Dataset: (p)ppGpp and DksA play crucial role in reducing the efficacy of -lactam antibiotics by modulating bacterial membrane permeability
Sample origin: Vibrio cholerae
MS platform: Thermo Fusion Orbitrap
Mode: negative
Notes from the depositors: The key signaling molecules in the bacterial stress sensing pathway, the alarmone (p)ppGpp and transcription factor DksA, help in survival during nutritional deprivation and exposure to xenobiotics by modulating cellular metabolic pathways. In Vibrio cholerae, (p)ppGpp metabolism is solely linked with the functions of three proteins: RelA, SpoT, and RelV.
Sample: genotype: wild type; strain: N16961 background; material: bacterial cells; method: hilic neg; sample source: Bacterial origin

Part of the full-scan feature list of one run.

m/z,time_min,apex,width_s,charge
269.8792,3.89,1.1e4,44,-
271.8763,3.89,8.4e3,41,-
505.7196,3.89,5.7e3,30,-
372.8200,3.89,5.4e3,19,-
207.1391,3.89,5.0e3,27,-
388.9297,3.92,3.8e4,28,-
478.7006,3.92,2.4e4,43,-
202.9729,3.92,2.1e4,39,-
280.9473,3.92,1.9e4,34,-
538.7923,3.92,1.5e4,30,-
610.7277,3.92,1.2e4,32,-
514.8130,3.92,1.0e4,25,3
356.9487,3.92,8.7e3,25,-
444.2466,3.92,8.0e3,7,-
359.8519,3.92,7.8e3,39,-
297.9074,3.92,7.5e3,27,-
540.7899,3.92,7.1e3,21,-
264.9734,3.92,5.8e3,23,-
145.0356,3.92,5.4e3,21,-
310.8982,3.92,5.1e3,35,-
122.0246,3.95,4.6e4,103,-
350.9738,3.95,3.5e4,25,1
266.9317,3.95,3.3e4,32,-
550.9255,3.95,2.3e4,19,-
406.9016,3.95,2.1e4,21,-
464.7238,3.95,1.8e4,41,-
572.9072,3.95,1.2e4,21,-
100.9334,3.95,1.1e4,46,-
688.5190,3.95,9.9e3,41,-
307.8530,3.95,8.6e3,35,-
204.9699,3.95,8.5e3,43,-
250.9577,3.95,8.3e3,43,-
382.8864,3.95,8.2e3,158,-
354.8798,3.95,8.0e3,28,-
442.8779,3.95,7.9e3,21,-
836.5199,3.95,7.3e3,30,-
228.9757,3.95,6.5e3,39,-
700.6341,3.95,6.4e3,30,-
103.0285,3.95,6.3e3,32,-
341.8805,3.95,6.0e3,34,-
285.2713,3.95,5.5e3,16,-
852.4936,3.95,5.2e3,25,-
374.8173,3.95,5.2e3,35,-
159.1025,3.95,5.2e3,37,-
552.7689,3.98,2.8e4,28,-
313.0179,3.98,2.0e4,25,-
462.7265,3.98,1.4e4,43,-
440.8803,3.98,1.3e4,23,-
686.6576,3.98,1.2e4,25,-
410.9696,3.98,1.2e4,12,-
340.8643,3.98,1.1e4,32,-
626.8372,3.98,1.1e4,21,-
516.8102,3.98,9.4e3,30,-
305.8560,3.98,9.0e3,30,-
467.8993,3.98,7.3e3,21,-
684.6602,3.98,7.2e3,27,-
610.8631,3.98,7.1e3,23,-
479.1784,3.98,6.7e3,16,-
350.8930,3.98,6.5e3,18,-
758.5927,3.98,6.0e3,18,-
298.8875,3.98,6.0e3,23,-
764.5846,3.98,5.5e3,23,-
772.8580,3.98,5.5e3,11,-
144.0665,3.98,5.2e3,14,-
834.5227,3.98,5.2e3,23,-
227.9368,4.01,4.8e4,43,-
406.7653,4.01,4.8e4,41,-
244.9396,4.01,3.6e4,25,-
245.9659,4.01,2.1e4,32,-
588.8812,4.01,1.6e4,18,-
702.6314,4.01,1.3e4,27,-
464.8596,4.01,1.0e4,28,-
93.0457,4.01,9.8e3,7,-
431.7869,4.01,8.4e3,41,-
373.9586,4.01,8.4e3,23,-
512.9693,4.01,8.3e3,19,-
327.0948,4.01,7.8e3,20,-
542.6511,4.01,7.1e3,34,-
286.8537,4.01,6.7e3,64,-
453.2285,4.01,5.3e3,23,-
448.7499,4.01,5.1e3,32,-
624.8579,4.01,5.0e3,7,-
389.9332,4.01,5.0e3,18,-
314.8616,4.04,3.8e4,37,-
478.8363,4.04,3.5e4,28,1
554.7661,4.04,2.6e4,28,-
283.9218,4.04,2.1e4,32,-
200.9497,4.04,2.1e4,30,-
462.8623,4.04,2.0e4,25,-
556.6278,4.04,1.9e4,41,-
536.7949,4.04,1.8e4,27,-
612.7248,4.04,1.4e4,25,-
704.6288,4.04,1.2e4,28,-
614.5865,4.04,1.1e4,44,-
405.9070,4.04,9.6e3,27,-
688.6547,4.04,8.1e3,27,-
534.9513,4.04,7.3e3,23,-
372.9557,4.04,7.1e3,23,-
834.6582,4.04,6.3e3,18,-
505.8552,4.04,6.0e3,14,-
